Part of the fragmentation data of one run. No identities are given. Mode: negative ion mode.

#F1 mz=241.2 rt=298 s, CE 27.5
[127.0, 999];[223.2, 447];[184.2, 260];[113.0, 234];[197.1, 126];[177.3, 99];[224.2, 77];[128.3, 67];[185.1, 57];[129.1, 57];[225.1, 55];[195.2, 48];[194.2, 43];[88.1, 41];[222.4, 41];[181.2, 39];[110.9, 39];[196.4, 38];[241.4, 31];[167.3, 30];[179.2, 27];[209.0, 20];[80.1, 20]

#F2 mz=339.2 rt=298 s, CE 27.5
[277.2, 999];[321.3, 382];[278.2, 204];[265.1, 161];[322.3, 80];[295.2, 32];[320.2, 30];[253.1, 26]

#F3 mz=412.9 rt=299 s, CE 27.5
[369.0, 999]

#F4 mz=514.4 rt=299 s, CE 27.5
[514.3, 999];[496.3, 57];[353.3, 53];[371.2, 36];[354.3, 25];[412.3, 21];[497.3, 18];[495.5, 16];[432.4, 15];[370.4, 14];[512.3, 14];[351.3, 13];[369.4, 13];[413.2, 11];[396.5, 11];[469.4, 10];[470.4, 9];[372.3, 8];[451.5, 6];[389.4, 6];[433.5, 6];[410.2, 6];[323.4, 5];[414.4, 5];[335.2, 5];[387.3, 5]

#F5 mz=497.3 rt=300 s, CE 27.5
[417.2, 999];[171.9, 266];[418.3, 220];[172.9, 120];[479.3, 52];[341.3, 31];[480.3, 23]

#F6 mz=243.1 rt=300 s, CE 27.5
[197.1, 999];[225.2, 209];[223.1, 174];[127.0, 155];[207.2, 151];[224.2, 144];[99.0, 77];[243.1, 64];[198.2, 61];[97.0, 46];[143.1, 25]

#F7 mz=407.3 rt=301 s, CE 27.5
[345.3, 999];[343.3, 673];[346.3, 205];[344.3, 185];[353.2, 158];[289.3, 111];[371.3, 107];[327.3, 95];[389.3, 82];[325.3, 76];[251.3, 54];[354.3, 39];[328.4, 36];[341.2, 27];[363.4, 24];[372.4, 24];[326.6, 24];[290.3, 23]

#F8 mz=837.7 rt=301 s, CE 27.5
[407.3, 999];[429.2, 491];[411.3, 338];[408.2, 221];[409.2, 114];[430.3, 89];[412.3, 66];[410.4, 30];[343.3, 26];[345.4, 23]

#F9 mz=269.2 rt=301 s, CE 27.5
[251.2, 999];[169.1, 390];[223.1, 120];[171.1, 65];[197.0, 62];[252.3, 61];[249.2, 47];[224.1, 32];[225.2, 32];[195.1, 23]

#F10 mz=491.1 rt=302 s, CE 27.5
[429.4, 999];[473.2, 573];[209.1, 71];[446.4, 52];[491.2, 46];[407.5, 40];[447.5, 36];[474.5, 35];[448.5, 31];[386.1, 31];[433.5, 31];[415.7, 23];[459.3, 22];[373.1, 21];[428.3, 21];[418.3, 20];[314.2, 20]

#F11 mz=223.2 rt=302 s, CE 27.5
[141.0, 999];[96.1, 135];[124.1, 97];[195.1, 72];[205.1, 50];[98.0, 30];[222.9, 28];[123.4, 24]

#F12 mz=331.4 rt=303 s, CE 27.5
[313.3, 999];[314.3, 231];[331.2, 45];[286.2, 29]

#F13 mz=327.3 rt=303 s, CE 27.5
[295.1, 999];[265.2, 721];[309.0, 341];[296.3, 177];[251.1, 89];[297.3, 73];[310.2, 41];[283.2, 35];[269.1, 34];[293.3, 31];[282.3, 31];[277.3, 23];[197.1, 22];[252.2, 21];[125.1, 21];[181.2, 21]

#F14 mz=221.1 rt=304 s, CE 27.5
[177.1, 999];[203.1, 88];[123.0, 58];[201.1, 21]

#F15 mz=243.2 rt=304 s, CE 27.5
[197.2, 999];[141.1, 142];[225.2, 132];[198.2, 94];[223.2, 88];[207.1, 78];[85.1, 35];[199.1, 34];[157.2, 23]

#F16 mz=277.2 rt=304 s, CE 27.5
[233.1, 999];[205.1, 415]

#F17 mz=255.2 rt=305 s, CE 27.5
[141.1, 999];[237.1, 266];[113.0, 235];[211.3, 64];[238.2, 42];[142.1, 37];[97.0, 23]

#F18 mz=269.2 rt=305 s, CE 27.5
[225.2, 999];[251.3, 793];[139.1, 357];[157.0, 311];[141.0, 245];[226.1, 155];[155.1, 129];[127.1, 128];[223.1, 84];[269.2, 67];[250.7, 59];[142.9, 51];[197.1, 40];[252.2, 39];[249.6, 32];[221.5, 24];[233.2, 22];[128.2, 21];[111.0, 21];[123.1, 20]

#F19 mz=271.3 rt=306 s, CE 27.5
[253.2, 999];[225.2, 862];[226.3, 293];[211.2, 224];[254.3, 182];[252.4, 182];[269.1, 56];[271.3, 54];[251.4, 48];[212.2, 39];[209.2, 37];[227.3, 28];[140.2, 26];[223.1, 21]

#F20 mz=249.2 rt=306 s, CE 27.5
[205.2, 999];[206.2, 105]

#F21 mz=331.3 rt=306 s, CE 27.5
[313.3, 999];[314.3, 158];[331.2, 24]

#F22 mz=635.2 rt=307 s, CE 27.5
[407.2, 999];[481.2, 258];[408.3, 152];[543.1, 133];[463.2, 95];[307.0, 80];[482.3, 53];[381.0, 51];[253.2, 39];[544.2, 32];[227.1, 29];[561.3, 21]

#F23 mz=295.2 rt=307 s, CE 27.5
[277.3, 999];[185.1, 541];[207.1, 352];[235.2, 236];[251.2, 188];[278.2, 140];[183.2, 106];[209.1, 102];[195.1, 88];[276.3, 86];[208.2, 80];[197.1, 66];[221.3, 61];[292.3, 57];[237.2, 48];[236.3, 42];[250.2, 41];[186.2, 38];[265.2, 35];[223.3, 35];[179.2, 35];[171.0, 34];[252.2, 33];[210.1, 27];[231.1, 26];[193.2, 25];[153.0, 23];[113.1, 22];[246.0, 22]

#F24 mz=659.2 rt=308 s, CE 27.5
[431.1, 999];[505.3, 268];[432.3, 180];[567.2, 161];[487.3, 99];[482.4, 94];[307.0, 93];[245.0, 88];[566.3, 62];[506.3, 53];[329.0, 44];[488.2, 31];[481.3, 28];[381.1, 26];[568.3, 24];[277.3, 23]

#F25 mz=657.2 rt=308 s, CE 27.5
[481.3, 999];[565.2, 466];[328.9, 436];[245.0, 301];[482.4, 238];[253.3, 121];[566.2, 105];[403.1, 69];[330.1, 31];[381.2, 27];[421.1, 22];[254.4, 21]

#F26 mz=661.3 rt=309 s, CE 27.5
[433.2, 999];[507.3, 247];[569.2, 154];[434.4, 151];[489.3, 109];[306.9, 98];[279.3, 53];[381.2, 51];[508.2, 47];[570.2, 24]

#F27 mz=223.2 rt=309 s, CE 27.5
[205.1, 999];[223.1, 253];[206.2, 57];[203.1, 37];[83.0, 36];[179.1, 28]

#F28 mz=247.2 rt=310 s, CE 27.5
[203.1, 999];[149.0, 89];[229.1, 28]

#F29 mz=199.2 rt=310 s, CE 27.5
[199.1, 999]

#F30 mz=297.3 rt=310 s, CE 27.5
[185.0, 999];[279.2, 691];[280.3, 115];[169.1, 112];[186.1, 63];[197.1, 28];[251.2, 23]

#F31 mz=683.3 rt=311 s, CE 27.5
[507.3, 999];[591.2, 420];[329.0, 399];[245.1, 260];[508.3, 202];[279.2, 130];[592.3, 123];[403.1, 59];[280.2, 26];[381.1, 25];[421.1, 21]

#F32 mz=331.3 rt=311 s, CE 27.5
[313.3, 999];[314.3, 231];[279.3, 79];[331.3, 43];[153.0, 22]

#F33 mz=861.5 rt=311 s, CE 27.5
[581.3, 999];[419.3, 658];[283.3, 618];[577.4, 265];[582.3, 257];[599.3, 229];[279.2, 208];[297.0, 111];[420.3, 96];[284.4, 95];[415.3, 80];[241.1, 63];[600.3, 62];[849.3, 51];[578.3, 47];[848.0, 45];[437.3, 36];[847.0, 28];[280.2, 28];[315.0, 24];[840.9, 23];[595.4, 22]

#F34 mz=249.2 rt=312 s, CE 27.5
[205.2, 999];[231.2, 160];[204.3, 100];[151.1, 51];[229.2, 33]

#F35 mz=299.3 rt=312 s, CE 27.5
[281.2, 999];[253.2, 777];[239.2, 453];[280.2, 238];[282.2, 179];[254.3, 146];[240.2, 83];[237.2, 75];[171.0, 67];[297.2, 61];[172.0, 60];[156.0, 40];[155.1, 35];[185.1, 35];[211.3, 27];[267.1, 25];[183.1, 23];[157.1, 22];[255.3, 21]

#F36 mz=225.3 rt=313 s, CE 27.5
[225.1, 999];[207.1, 60];[208.2, 19]

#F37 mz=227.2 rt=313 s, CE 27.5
[227.2, 999];[208.2, 943];[209.2, 180];[98.0, 53];[97.0, 40]

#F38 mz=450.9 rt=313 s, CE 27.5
[433.4, 999];[432.4, 460];[225.3, 450];[387.4, 441];[407.3, 363];[431.4, 360];[405.5, 330];[406.3, 288];[434.2, 284];[392.5, 271];[389.5, 254];[391.5, 252];[332.1, 224];[153.1, 192];[377.3, 181];[379.3, 179];[408.3, 160];[386.3, 135];[403.7, 135];[415.2, 134];[334.6, 129];[418.2, 127];[154.0, 123];[449.4, 122];[344.3, 121];[394.3, 118];[316.0, 110];[305.3, 107];[253.0, 104];[414.3, 99];[329.2, 97];[293.1, 95];[307.2, 88];[409.4, 86];[263.3, 85];[342.3, 84]

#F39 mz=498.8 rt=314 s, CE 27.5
[249.1, 999];[481.3, 558];[225.1, 491];[426.2, 303];[250.1, 281];[425.5, 257];[480.3, 218];[461.4, 161];[226.4, 156];[455.0, 127];[411.3, 112];[409.6, 108];[424.7, 97];[478.2, 95];[297.0, 78];[369.2, 75];[427.5, 67];[455.8, 67];[251.1, 66];[428.6, 61];[467.3, 61];[484.4, 60];[437.4, 52];[436.5, 50];[383.2, 47];[423.6, 47];[445.4, 46];[391.4, 45];[247.2, 43];[279.0, 41];[355.6, 38];[414.1, 37];[382.4, 36];[311.0, 36];[243.3, 33];[274.8, 33]

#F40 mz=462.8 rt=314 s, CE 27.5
[225.1, 999];[213.2, 647];[446.6, 343];[399.4, 300];[419.4, 285];[389.4, 273];[226.0, 258];[404.1, 234];[445.4, 202];[417.2, 194];[187.1, 180];[229.0, 163];[401.2, 161];[429.6, 159];[420.4, 155];[444.6, 154];[462.5, 148];[447.3, 137];[426.6, 121];[297.3, 116];[406.2, 115];[214.3, 114];[443.1, 109];[375.8, 93];[434.3, 90];[435.5, 88];[362.1, 87];[189.2, 87];[387.3, 83];[448.1, 72];[320.2, 71];[379.8, 63];[393.5, 60];[430.5, 58];[407.3, 54];[413.2, 51]

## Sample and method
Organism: Rattus norvegicus
MS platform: Thermo Q Exactive Orbitrap
Method: negative mode, reversed phase C18-PFP
Material: brain tissue
Run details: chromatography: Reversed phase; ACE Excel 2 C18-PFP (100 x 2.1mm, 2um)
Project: Cocaine administration and withdrawal
Repository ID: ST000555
